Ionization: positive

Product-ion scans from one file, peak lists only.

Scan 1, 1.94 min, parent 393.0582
138.0550 -- 3
163.0389 -- 81
164.0422 -- 8
181.0494 -- 4
277.0917 -- 27
278.0951 -- 3
294.1182 -- 18
299.0736 -- 7
315.0475 -- 21
322.1495 -- 73
323.1529 -- 11
355.1023 -- 100
356.1056 -- 18
357.1073 -- 3
360.1498 -- 8
370.1130 -- 3
372.1290 -- 4
377.0840 -- 4
393.0580 -- 8

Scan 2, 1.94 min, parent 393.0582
65.0837 -- 3
96.8632 -- 16
101.9464 -- 4
116.0714 -- 14
117.0748 -- 6
167.8580 -- 3
237.0071 -- 4
267.9781 -- 3
393.0590 -- 100

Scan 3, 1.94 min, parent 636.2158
138.0556 -- 3
147.0771 -- 4
163.0397 -- 25
181.0503 -- 7
277.0931 -- 41
278.0964 -- 5
294.1197 -- 28
295.1230 -- 4
299.0751 -- 12
315.0491 -- 25
322.1511 -- 100
323.1544 -- 15
360.1515 -- 8
373.0782 -- 7
388.0891 -- 3
390.1048 -- 8
465.1049 -- 10
522.1841 -- 4

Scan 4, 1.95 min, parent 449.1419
449.1419 -- 100

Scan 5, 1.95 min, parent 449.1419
90.9551 -- 1
96.8585 -- 5
96.8652 -- 3
99.9999 -- 1
194.9996 -- 1
370.4555 -- 1
377.2133 -- 1
416.4720 -- 1
449.1435 -- 100

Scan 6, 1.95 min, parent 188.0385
84.0454 -- 2
96.8617 -- 3
170.0281 -- 4
170.0823 -- 2
188.0390 -- 100

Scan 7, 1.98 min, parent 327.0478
73.0017 -- 1
96.8582 -- 1
96.8645 -- 1
115.0398 -- 4
116.0430 -- 3
147.0656 -- 1
148.0689 -- 1
327.0486 -- 100

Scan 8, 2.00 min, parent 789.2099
789.2099 -- 100

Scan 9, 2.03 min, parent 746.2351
746.2350 -- 100

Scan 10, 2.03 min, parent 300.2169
300.2169 -- 100

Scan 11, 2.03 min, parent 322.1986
130.0864 -- 7
163.0390 -- 10
181.0495 -- 13
188.0706 -- 10
205.0972 -- 15
300.2169 -- 100
301.2202 -- 17

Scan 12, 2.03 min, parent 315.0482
96.8623 -- 3
232.0531 -- 1
282.8254 -- 1
315.0486 -- 100

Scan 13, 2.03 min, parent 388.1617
388.1617 -- 100

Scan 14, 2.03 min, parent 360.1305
360.1305 -- 100

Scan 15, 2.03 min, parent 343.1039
343.1039 -- 100

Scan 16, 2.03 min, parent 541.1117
541.1118 -- 100

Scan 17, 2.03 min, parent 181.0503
181.0503 -- 100

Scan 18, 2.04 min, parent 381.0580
381.0580 -- 100

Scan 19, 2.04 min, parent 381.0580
96.8623 -- 6
102.0269 -- 1
119.9755 -- 1
153.0157 -- 1
180.8916 -- 1
219.0198 -- 1
381.0578 -- 100

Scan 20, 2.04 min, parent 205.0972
205.0972 -- 100

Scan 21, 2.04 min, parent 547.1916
547.1916 -- 100

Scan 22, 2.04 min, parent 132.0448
121.0654 -- 7
125.9868 -- 6
127.0396 -- 3
128.0711 -- 2
130.0505 -- 2
130.0868 -- 61
132.0449 -- 100

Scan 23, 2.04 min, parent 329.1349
329.1349 -- 100

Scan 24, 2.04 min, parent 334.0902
334.0902 -- 100

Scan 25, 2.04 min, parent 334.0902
96.8593 -- 1
96.8647 -- 1
137.0603 -- 1
154.0872 -- 1
163.0564 -- 1
172.0381 -- 2
172.0972 -- 1
185.0441 -- 1
237.0509 -- 1
334.0914 -- 100

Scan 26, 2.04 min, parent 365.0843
365.0844 -- 100

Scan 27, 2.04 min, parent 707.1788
707.1788 -- 100

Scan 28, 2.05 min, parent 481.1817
163.0390 -- 75
164.0423 -- 7
181.0495 -- 100
182.0529 -- 10
188.0706 -- 12
205.0971 -- 18
277.0917 -- 15
294.1182 -- 10
298.0968 -- 6
299.0737 -- 6
315.0475 -- 14
322.1495 -- 30
323.1529 -- 4
343.1023 -- 28
344.1057 -- 5
360.1289 -- 38
360.1494 -- 4
361.1322 -- 6
365.0842 -- 6
381.0581 -- 8
388.1600 -- 7
481.1816 -- 6

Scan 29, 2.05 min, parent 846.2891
846.2891 -- 100

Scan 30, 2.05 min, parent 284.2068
284.2068 -- 100

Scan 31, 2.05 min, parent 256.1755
256.1755 -- 100

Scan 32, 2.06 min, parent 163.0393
163.0393 -- 100

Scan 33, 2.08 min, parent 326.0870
130.0500 -- 3
130.0864 -- 15
138.0550 -- 25
141.9587 -- 3
144.1020 -- 24
146.0812 -- 5
148.0604 -- 4
163.0390 -- 100
164.0423 -- 9
166.0863 -- 5
179.0338 -- 4
181.0495 -- 85
182.0529 -- 9
188.0706 -- 22
198.1489 -- 3
205.0972 -- 33
206.1008 -- 3
239.1489 -- 3
281.0292 -- 12
283.0451 -- 7
296.0764 -- 6
298.0558 -- 39
298.0959 -- 3
298.2013 -- 16
299.0591 -- 5
300.0716 -- 21
300.2169 -- 71
301.2203 -- 12
305.0268 -- 5
312.1805 -- 4
312.2168 -- 80
313.2202 -- 15
318.9849 -- 7
321.0007 -- 13
326.0869 -- 30

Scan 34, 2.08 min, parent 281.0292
281.0292 -- 100

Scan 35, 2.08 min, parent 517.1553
163.0389 -- 75
164.0423 -- 8
181.0495 -- 100
182.0528 -- 10
277.0917 -- 8
294.1182 -- 5
299.0737 -- 7
315.0475 -- 14
322.1495 -- 30
323.1529 -- 4
341.0865 -- 3
343.1024 -- 27
344.1057 -- 5
355.1022 -- 4
360.1291 -- 37
360.1499 -- 7
361.1319 -- 7
365.0843 -- 13
381.0580 -- 11
388.1600 -- 10
448.1938 -- 5

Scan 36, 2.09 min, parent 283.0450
130.0865 -- 8
146.0814 -- 100
147.0846 -- 6
163.0391 -- 33
164.0424 -- 3
181.0497 -- 20

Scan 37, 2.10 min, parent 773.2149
773.2149 -- 100

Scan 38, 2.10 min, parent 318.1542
318.1541 -- 100

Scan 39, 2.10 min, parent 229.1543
121.0647 -- 5
127.0389 -- 3
130.0498 -- 4
138.0548 -- 10
141.9585 -- 3
145.0491 -- 5
147.0438 -- 10
147.0762 -- 4
163.0387 -- 86
164.0420 -- 8
166.0860 -- 4
180.0864 -- 7
181.0493 -- 100
182.0527 -- 9
187.0751 -- 4
188.0704 -- 4
198.0970 -- 4
205.0858 -- 5
205.0969 -- 5
229.1543 -- 70

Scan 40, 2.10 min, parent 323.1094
323.1094 -- 100
